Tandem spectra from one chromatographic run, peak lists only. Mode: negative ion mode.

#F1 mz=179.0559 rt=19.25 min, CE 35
m/z	int
160.964	999
142.979	875
89.036	806
118.969	607
130.990	247
113.086	200
87.093	133
101.115	122
149.004	109
125.037	75
135.042	71
71.054	57
159.141	46

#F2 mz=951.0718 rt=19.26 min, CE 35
m/z	int
932.822	999
301.052	33
612.993	22

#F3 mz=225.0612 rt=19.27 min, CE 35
m/z	int
178.941	999

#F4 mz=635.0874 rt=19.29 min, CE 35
m/z	int
465.007	999
483.106	22

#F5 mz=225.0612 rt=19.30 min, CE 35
m/z	int
178.955	999

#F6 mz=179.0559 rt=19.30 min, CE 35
m/z	int
160.958	999
88.935	893
142.988	883
118.880	473
131.016	268
113.078	224
87.124	149
149.027	142
101.034	115
71.056	106
135.040	50
117.079	44
158.873	32
124.993	23

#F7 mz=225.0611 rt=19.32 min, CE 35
m/z	int
178.940	999

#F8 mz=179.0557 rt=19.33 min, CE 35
m/z	int
160.978	999
142.961	941
88.981	847
119.003	452
131.028	279
113.045	221
87.085	128
149.101	120
101.050	80
125.011	77
71.054	66
105.990	26
151.031	23
98.915	21
159.062	20

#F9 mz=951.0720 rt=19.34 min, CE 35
m/z	int
932.863	999
301.050	31
612.997	20

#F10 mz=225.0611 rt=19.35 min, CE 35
m/z	int
179.105	999
178.463	98

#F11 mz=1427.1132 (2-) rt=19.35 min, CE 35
m/z	int
660.999	999

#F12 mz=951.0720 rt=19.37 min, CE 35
m/z	int
932.825	999
300.972	31
613.001	24

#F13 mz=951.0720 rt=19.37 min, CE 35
m/z	int
933.878	999
933.043	419
301.118	30
614.016	20

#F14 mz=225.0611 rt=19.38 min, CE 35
m/z	int
179.029	999

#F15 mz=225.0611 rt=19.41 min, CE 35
m/z	int
178.962	999

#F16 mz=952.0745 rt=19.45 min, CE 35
m/z	int
933.856	999
933.015	278
301.115	26

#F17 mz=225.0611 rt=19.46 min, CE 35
m/z	int
178.935	999

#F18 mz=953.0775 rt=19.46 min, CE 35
m/z	int
934.842	999
934.074	262
932.971	23
301.064	21

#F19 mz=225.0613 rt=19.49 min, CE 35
m/z	int
178.932	999

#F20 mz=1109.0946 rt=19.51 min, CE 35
m/z	int
1048.745	999
972.763	471
934.879	302
933.019	122
1048.134	89
671.008	36
990.919	30
944.896	22

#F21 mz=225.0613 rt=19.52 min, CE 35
m/z	int
178.984	999

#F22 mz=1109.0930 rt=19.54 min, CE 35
m/z	int
1048.738	999
972.783	455
934.860	302
932.891	137
670.880	34
944.750	25
990.802	22

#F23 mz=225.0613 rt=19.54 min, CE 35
m/z	int
179.107	999
178.478	84

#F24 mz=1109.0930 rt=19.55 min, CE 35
m/z	int
1049.802	999
973.891	400
1048.869	260
935.984	244
973.008	160
933.920	117
935.074	85
933.024	53
945.989	26
671.001	21
672.043	21

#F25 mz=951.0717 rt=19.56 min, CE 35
m/z	int
932.787	999
301.012	31
613.052	20

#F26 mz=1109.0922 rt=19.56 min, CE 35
m/z	int
1048.759	999
972.806	459
934.967	286
932.865	129
671.021	33
990.927	28
944.935	23

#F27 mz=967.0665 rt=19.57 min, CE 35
m/z	int
948.729	999
904.959	117
930.830	57
922.925	25

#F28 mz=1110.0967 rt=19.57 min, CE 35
m/z	int
1049.802	999
973.949	354
936.016	300
1049.158	222
973.328	182
933.953	129
935.051	74
933.118	33
991.878	28
945.891	26
671.965	20

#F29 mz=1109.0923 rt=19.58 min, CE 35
m/z	int
1048.769	999
972.825	475
934.878	277
932.848	131
671.044	40
990.875	28
944.963	25

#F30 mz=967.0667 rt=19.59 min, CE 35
m/z	int
948.674	999
904.858	115
930.853	44

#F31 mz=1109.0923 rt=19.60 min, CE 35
m/z	int
1049.821	999
973.878	440
1049.012	387
935.916	262
972.995	147
933.913	124
934.986	98
932.921	46
991.835	35
672.071	28
671.047	24
945.950	23

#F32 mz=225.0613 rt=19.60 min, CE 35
m/z	int
178.983	999

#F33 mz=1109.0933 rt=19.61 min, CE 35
m/z	int
1048.711	999
972.787	489
934.974	251
932.863	142
990.945	42
670.974	35
944.857	23
934.288	22

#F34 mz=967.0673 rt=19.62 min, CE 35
m/z	int
948.689	999
904.862	116
930.803	41

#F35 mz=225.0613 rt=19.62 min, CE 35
m/z	int
178.957	999

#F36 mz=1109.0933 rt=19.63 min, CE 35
m/z	int
1049.947	999
973.979	374
935.945	263
1049.234	257
973.296	179
933.958	119
935.200	90
933.228	39
992.035	33
945.911	28
672.017	27

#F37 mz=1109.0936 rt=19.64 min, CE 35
m/z	int
1048.735	999
972.837	528
934.910	287
932.870	145
990.818	71
671.027	34
946.977	27
944.920	24

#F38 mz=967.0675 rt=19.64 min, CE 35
m/z	int
948.753	999
904.847	127
930.765	40

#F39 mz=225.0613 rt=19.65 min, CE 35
m/z	int
178.966	999

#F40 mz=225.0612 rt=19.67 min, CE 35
m/z	int
178.967	999

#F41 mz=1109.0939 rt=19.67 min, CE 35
m/z	int
1048.715	999
972.749	665
934.941	305
932.953	153
990.777	91
671.027	43
944.729	28
946.946	27
462.974	20

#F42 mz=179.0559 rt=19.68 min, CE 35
m/z	int
161.005	999
143.028	803
88.941	759
119.038	436
130.964	231
113.087	170
148.936	159
87.003	134
101.054	89
71.069	59
59.069	42
125.151	38
135.020	27

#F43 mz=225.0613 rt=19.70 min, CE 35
m/z	int
179.055	999

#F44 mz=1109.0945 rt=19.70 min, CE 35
m/z	int
1048.710	999
972.754	738
934.891	340
932.902	159
990.788	108
671.042	51
944.909	43
946.940	26

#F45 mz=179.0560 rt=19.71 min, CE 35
m/z	int
160.992	999
142.994	877
89.030	725
118.990	509
130.943	271
113.001	201
87.055	121
101.072	121
149.108	120
71.042	81
106.861	64
124.993	61
134.969	50
158.987	43
59.051	32
117.087	31

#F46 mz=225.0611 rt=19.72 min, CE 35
m/z	int
178.960	999

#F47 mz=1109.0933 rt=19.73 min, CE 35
m/z	int
1048.727	999
972.847	794
934.903	368
932.884	150
990.844	143
670.943	43
945.030	40
946.886	38
462.996	28
632.919	27

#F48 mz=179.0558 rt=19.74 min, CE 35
m/z	int
160.927	999
143.051	870
88.953	841
118.978	540
130.996	287
113.007	189
87.055	142
149.066	141
101.037	136
71.060	87
135.068	55
116.890	40
159.062	29
125.016	28
58.921	23

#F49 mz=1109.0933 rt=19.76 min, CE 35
m/z	int
1048.694	999
972.771	888
934.886	382
932.909	171
990.892	134
671.030	51
944.825	42
947.025	33
463.045	25
1080.973	24
1090.846	22
633.075	20

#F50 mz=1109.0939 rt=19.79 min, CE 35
m/z	int
1048.697	999
972.774	889
934.875	374
932.878	179
990.922	152
670.977	51
944.930	45
946.925	37
1080.787	26
915.017	21
632.993	20

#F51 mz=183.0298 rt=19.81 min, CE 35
m/z	int
168.080	999
124.004	872

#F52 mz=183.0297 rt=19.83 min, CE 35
m/z	int
167.974	999
124.074	887

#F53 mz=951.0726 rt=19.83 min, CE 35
m/z	int
932.822	999
300.996	31

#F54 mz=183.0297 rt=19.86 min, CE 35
m/z	int
167.941	999
124.027	816

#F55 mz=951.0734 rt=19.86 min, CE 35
m/z	int
932.792	999
301.120	35
612.958	26

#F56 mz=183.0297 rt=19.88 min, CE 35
m/z	int
168.046	999
123.992	851

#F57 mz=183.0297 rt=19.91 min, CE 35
m/z	int
167.943	999
124.067	858

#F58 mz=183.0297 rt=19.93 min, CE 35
m/z	int
168.048	999
124.115	874

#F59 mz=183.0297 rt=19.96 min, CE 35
m/z	int
168.057	999
123.990	771

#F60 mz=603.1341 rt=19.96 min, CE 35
m/z	int
305.073	999
451.039	671
315.057	667
465.054	335
269.160	138
477.036	67
297.149	42
219.052	29
287.008	22

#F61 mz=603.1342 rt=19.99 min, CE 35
m/z	int
305.086	999
315.056	730
451.081	719
465.104	354
269.116	129
477.023	63
297.181	43
221.025	28
219.074	27
287.114	26
585.038	20

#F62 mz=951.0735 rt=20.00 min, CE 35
m/z	int
932.778	999
301.074	37
612.951	26

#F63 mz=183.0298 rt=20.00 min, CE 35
m/z	int
167.976	999
124.014	905

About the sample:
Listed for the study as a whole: Jatropha curcas, blank sample
Mass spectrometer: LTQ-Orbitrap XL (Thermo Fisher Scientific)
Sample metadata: organism: Jatropha curcas; isolate: KDRI2022_SE15_JC0003; dev stage: stage 3; tissue: fruit
Study: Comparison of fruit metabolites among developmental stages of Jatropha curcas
